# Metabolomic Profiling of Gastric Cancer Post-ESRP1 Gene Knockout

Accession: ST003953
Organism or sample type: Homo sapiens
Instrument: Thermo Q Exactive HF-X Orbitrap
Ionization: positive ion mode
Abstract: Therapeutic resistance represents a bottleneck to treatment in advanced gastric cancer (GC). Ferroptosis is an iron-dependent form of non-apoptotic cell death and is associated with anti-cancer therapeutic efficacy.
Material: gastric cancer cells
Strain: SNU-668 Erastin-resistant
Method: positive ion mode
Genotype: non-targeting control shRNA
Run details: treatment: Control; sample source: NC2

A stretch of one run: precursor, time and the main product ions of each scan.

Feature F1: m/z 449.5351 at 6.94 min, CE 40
M/Z|relative abundance
50.037|433
50.043|351
337.234|999

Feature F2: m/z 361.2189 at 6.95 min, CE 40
M/Z|relative abundance
361.004|6
361.219|999
361.431|7

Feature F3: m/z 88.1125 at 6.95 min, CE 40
M/Z|relative abundance
53.002|7
55.055|10
70.066|19
72.045|42
88.112|999

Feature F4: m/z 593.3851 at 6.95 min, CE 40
M/Z|relative abundance
58.910|20
65.927|42
112.895|37
165.011|21
303.040|53
535.340|53
593.385|999

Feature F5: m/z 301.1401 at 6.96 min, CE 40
M/Z|relative abundance
57.070|46
64.074|19
70.013|17
70.065|39
88.075|65
98.919|43
106.086|41
117.872|23
188.090|18
212.057|20
241.099|21
282.277|26
284.291|60
301.141|999

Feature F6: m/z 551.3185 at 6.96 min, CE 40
M/Z|relative abundance
112.896|42
114.893|38
123.941|47
128.081|30
139.915|31
477.290|37
498.366|33
531.253|31
551.325|999

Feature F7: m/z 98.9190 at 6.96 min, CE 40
M/Z|relative abundance
57.071|253
81.070|387
98.920|999

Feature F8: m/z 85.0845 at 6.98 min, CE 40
M/Z|relative abundance
57.070|729
58.066|840
67.054|754
69.034|999
69.070|975

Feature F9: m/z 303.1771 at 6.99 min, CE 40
M/Z|relative abundance
58.066|11
91.055|34
212.236|13
303.177|999

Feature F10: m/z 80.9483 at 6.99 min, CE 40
M/Z|relative abundance
53.003|23
53.039|258
54.043|28
65.039|47
66.047|29
79.055|999
80.948|559

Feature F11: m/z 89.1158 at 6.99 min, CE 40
M/Z|relative abundance
60.030|43
61.988|39
72.045|949
72.081|77
89.116|999

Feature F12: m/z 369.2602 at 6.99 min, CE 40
M/Z|relative abundance
96.056|102
165.088|37
177.088|192
178.088|18
179.104|999
180.106|69
193.119|205
195.134|82
213.129|49
237.143|41
251.161|54
253.177|328
254.177|35
303.013|27
303.092|33
309.199|70
311.218|20
369.258|340

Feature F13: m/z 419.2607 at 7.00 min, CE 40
M/Z|relative abundance
418.993|6
419.260|999
419.467|8

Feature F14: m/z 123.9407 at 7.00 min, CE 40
M/Z|relative abundance
67.055|548
81.070|999
88.506|622

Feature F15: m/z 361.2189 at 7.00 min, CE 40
M/Z|relative abundance
361.003|6
361.218|999
361.384|10
361.428|7

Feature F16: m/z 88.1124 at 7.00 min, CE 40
M/Z|relative abundance
53.003|6
55.055|11
70.066|22
72.045|34
88.112|999

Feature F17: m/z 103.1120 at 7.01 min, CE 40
M/Z|relative abundance
58.066|31
59.069|37
60.081|924
61.048|29
61.085|999
74.097|33
75.101|65
80.094|30

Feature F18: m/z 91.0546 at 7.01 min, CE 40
M/Z|relative abundance
50.518|13
60.904|14
65.039|190
80.165|14
83.596|14
91.054|999

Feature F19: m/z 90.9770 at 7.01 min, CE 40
M/Z|relative abundance
65.039|999
74.875|92

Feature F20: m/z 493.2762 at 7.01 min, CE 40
M/Z|relative abundance
80.948|11
112.896|19
114.892|15
184.073|37
215.777|12
303.035|15
493.277|999

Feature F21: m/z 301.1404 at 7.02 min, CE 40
M/Z|relative abundance
51.978|18
57.070|35
70.065|26
88.075|45
98.919|31
106.086|26
115.854|14
214.271|16
242.104|15
282.276|27
284.293|32
301.141|999

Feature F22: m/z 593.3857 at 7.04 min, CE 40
M/Z|relative abundance
65.928|28
65.935|25
112.896|41
165.023|29
214.967|47
215.009|22
303.059|54
535.343|70
593.387|999

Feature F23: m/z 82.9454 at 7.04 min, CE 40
M/Z|relative abundance
53.003|39
53.039|44
55.055|999
56.050|35
56.058|38
56.928|17
71.030|23
80.058|23
82.945|199

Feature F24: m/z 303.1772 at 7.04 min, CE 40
M/Z|relative abundance
58.065|6
91.055|17
212.236|6
303.177|999

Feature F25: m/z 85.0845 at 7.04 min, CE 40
M/Z|relative abundance
58.066|999
69.070|885

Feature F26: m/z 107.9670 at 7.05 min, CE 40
M/Z|relative abundance
67.055|999
81.070|383
93.058|192

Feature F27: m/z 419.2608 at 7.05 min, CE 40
M/Z|relative abundance
418.996|6
419.261|999

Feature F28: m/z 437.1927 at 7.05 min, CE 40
M/Z|relative abundance
84.081|6
112.895|18
266.284|16
284.293|12
303.110|13
437.195|999

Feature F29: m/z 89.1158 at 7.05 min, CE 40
M/Z|relative abundance
72.045|816
72.081|91
89.116|999

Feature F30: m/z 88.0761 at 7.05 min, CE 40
M/Z|relative abundance
53.003|50
55.055|48
70.066|110
72.045|284
88.076|999

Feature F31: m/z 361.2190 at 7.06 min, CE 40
M/Z|relative abundance
361.219|999
361.388|6
361.430|7

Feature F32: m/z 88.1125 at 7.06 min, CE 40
M/Z|relative abundance
53.003|6
55.055|8
70.066|20
72.045|38
88.112|999

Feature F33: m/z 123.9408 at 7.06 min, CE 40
M/Z|relative abundance
67.705|642
81.069|999
99.927|586

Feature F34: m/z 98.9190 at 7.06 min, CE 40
M/Z|relative abundance
58.066|252
80.095|195
81.071|196
98.919|999

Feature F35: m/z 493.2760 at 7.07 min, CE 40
M/Z|relative abundance
50.919|8
80.949|11
104.107|14
112.896|32
114.892|18
184.073|39
217.802|10
493.277|999

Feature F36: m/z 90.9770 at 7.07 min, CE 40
M/Z|relative abundance
56.282|86
58.371|84
65.000|105
65.039|999

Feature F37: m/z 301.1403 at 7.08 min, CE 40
M/Z|relative abundance
55.055|13
57.070|16
70.066|20
88.076|29
96.922|21
98.919|29
114.894|18
245.079|13
282.278|22
284.296|30
301.141|999

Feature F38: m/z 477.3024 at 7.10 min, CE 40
M/Z|relative abundance
53.030|943
53.036|999
53.040|304
102.128|326
419.262|238

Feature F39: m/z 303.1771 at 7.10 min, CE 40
M/Z|relative abundance
91.055|10
112.895|5
303.177|999

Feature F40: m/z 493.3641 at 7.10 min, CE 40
M/Z|relative abundance
80.948|366
86.098|319
112.895|994
114.893|508
139.914|286
184.072|999
216.888|435
302.348|301

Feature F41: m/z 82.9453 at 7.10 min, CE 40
M/Z|relative abundance
53.003|44
53.039|39
55.055|999
56.050|33
56.058|17
80.058|20
82.945|221

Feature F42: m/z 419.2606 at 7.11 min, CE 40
M/Z|relative abundance
418.994|6
419.260|999
419.465|8

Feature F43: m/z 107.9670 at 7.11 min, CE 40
M/Z|relative abundance
67.055|999
67.972|85
81.070|281
93.057|151

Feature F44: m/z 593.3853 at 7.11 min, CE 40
M/Z|relative abundance
65.927|39
65.935|36
112.896|53
114.894|22
144.107|18
244.192|17
302.941|21
303.082|63
355.084|22
535.344|62
565.190|25
593.385|999

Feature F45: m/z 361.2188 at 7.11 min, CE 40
M/Z|relative abundance
361.003|6
361.218|999
361.384|9
361.429|7

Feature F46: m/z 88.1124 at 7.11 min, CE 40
M/Z|relative abundance
55.055|15
60.045|7
70.066|22
72.045|40
88.112|999

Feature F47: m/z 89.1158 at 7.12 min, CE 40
M/Z|relative abundance
72.045|823
72.081|85
89.116|999

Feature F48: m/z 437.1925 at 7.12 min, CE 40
M/Z|relative abundance
112.895|999
114.892|529
266.281|479
303.058|358

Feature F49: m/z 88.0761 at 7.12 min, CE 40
M/Z|relative abundance
53.002|34
55.055|65
70.066|139
72.045|247
88.076|999

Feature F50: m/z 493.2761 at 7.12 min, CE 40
M/Z|relative abundance
102.128|11
112.895|38
114.892|19
167.843|10
176.932|10
184.073|30
217.795|14
493.276|999

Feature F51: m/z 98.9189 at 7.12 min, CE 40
M/Z|relative abundance
55.055|200
57.071|172
58.066|222
98.919|999

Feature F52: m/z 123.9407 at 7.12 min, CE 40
M/Z|relative abundance
81.071|999
81.894|578
83.049|689

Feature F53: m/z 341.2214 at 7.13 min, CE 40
M/Z|relative abundance
73.047|52
91.058|33
100.113|42
112.895|96
114.092|42
139.914|49
187.086|244
200.071|56
215.082|133
241.097|363
242.101|47
243.114|49
256.119|130
299.174|999
299.252|34
300.178|138
303.032|90
323.251|33

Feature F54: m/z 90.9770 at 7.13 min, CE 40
M/Z|relative abundance
54.610|165
65.039|999

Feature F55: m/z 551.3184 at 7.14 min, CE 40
M/Z|relative abundance
55.929|25
112.895|123
114.893|53
199.787|28
216.139|33
303.038|35
551.325|999

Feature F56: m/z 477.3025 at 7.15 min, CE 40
M/Z|relative abundance
53.030|29
53.037|22
102.128|6
419.257|6
477.300|999

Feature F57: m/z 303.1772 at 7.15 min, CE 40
M/Z|relative abundance
91.055|7
112.896|5
303.177|999

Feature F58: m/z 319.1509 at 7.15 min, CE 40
M/Z|relative abundance
102.091|21
112.895|45
114.892|17
256.262|56
257.260|17
303.056|18
319.151|999

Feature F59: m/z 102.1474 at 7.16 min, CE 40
M/Z|relative abundance
58.066|27
60.045|43
60.081|999
61.084|31
74.097|47

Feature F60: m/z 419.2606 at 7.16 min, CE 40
M/Z|relative abundance
418.994|6
419.261|999
419.465|8

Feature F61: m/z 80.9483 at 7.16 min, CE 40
M/Z|relative abundance
53.039|254
54.043|33
65.040|28
79.055|933
80.948|999

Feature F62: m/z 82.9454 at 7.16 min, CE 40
M/Z|relative abundance
53.003|33
53.039|38
55.055|999
56.050|42
56.058|24
76.016|19
82.945|278

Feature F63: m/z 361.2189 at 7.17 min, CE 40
M/Z|relative abundance
361.219|999
361.386|8
361.432|6

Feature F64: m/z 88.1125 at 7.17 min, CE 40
M/Z|relative abundance
53.003|7
55.055|8
70.066|22
72.045|38
88.112|999

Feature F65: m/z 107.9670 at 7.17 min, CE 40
M/Z|relative abundance
67.055|999
81.070|371
91.054|114
93.057|161

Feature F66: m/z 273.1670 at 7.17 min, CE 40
M/Z|relative abundance
57.070|21
70.066|35
88.076|47
96.922|71
98.919|25
106.087|29
112.896|42
114.893|47
139.915|27
256.263|40
273.168|999

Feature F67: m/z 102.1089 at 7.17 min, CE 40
M/Z|relative abundance
58.066|27
60.045|43
60.081|999
61.085|37
74.097|48

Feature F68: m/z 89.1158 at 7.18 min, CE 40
M/Z|relative abundance
72.045|767
72.082|83
89.116|999

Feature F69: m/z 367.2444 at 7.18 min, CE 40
M/Z|relative abundance
55.030|38
69.045|32
80.948|36
96.056|72
112.896|39
114.892|23
139.916|47
163.073|241
177.053|47
177.088|999
178.091|71
179.104|334
193.119|319
194.122|26
309.202|333
310.204|51
324.271|23
344.977|50

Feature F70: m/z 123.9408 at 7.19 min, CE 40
M/Z|relative abundance
55.055|999
90.693|961
106.074|963

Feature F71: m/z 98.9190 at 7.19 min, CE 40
M/Z|relative abundance
58.066|249
98.919|999

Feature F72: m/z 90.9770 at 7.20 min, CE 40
M/Z|relative abundance
52.267|139
65.039|999
81.099|145

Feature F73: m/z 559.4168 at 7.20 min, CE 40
M/Z|relative abundance
96.056|86
104.107|42
112.896|44
163.072|154
177.088|999
178.090|43
179.104|659
180.106|39
193.119|762
194.121|52
195.136|44
209.151|68
309.203|575
310.207|72
325.233|71
367.246|54
441.317|474
442.330|73

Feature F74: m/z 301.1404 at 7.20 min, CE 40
M/Z|relative abundance
70.065|17
96.922|27
98.918|49
114.892|42
139.913|18
301.143|999
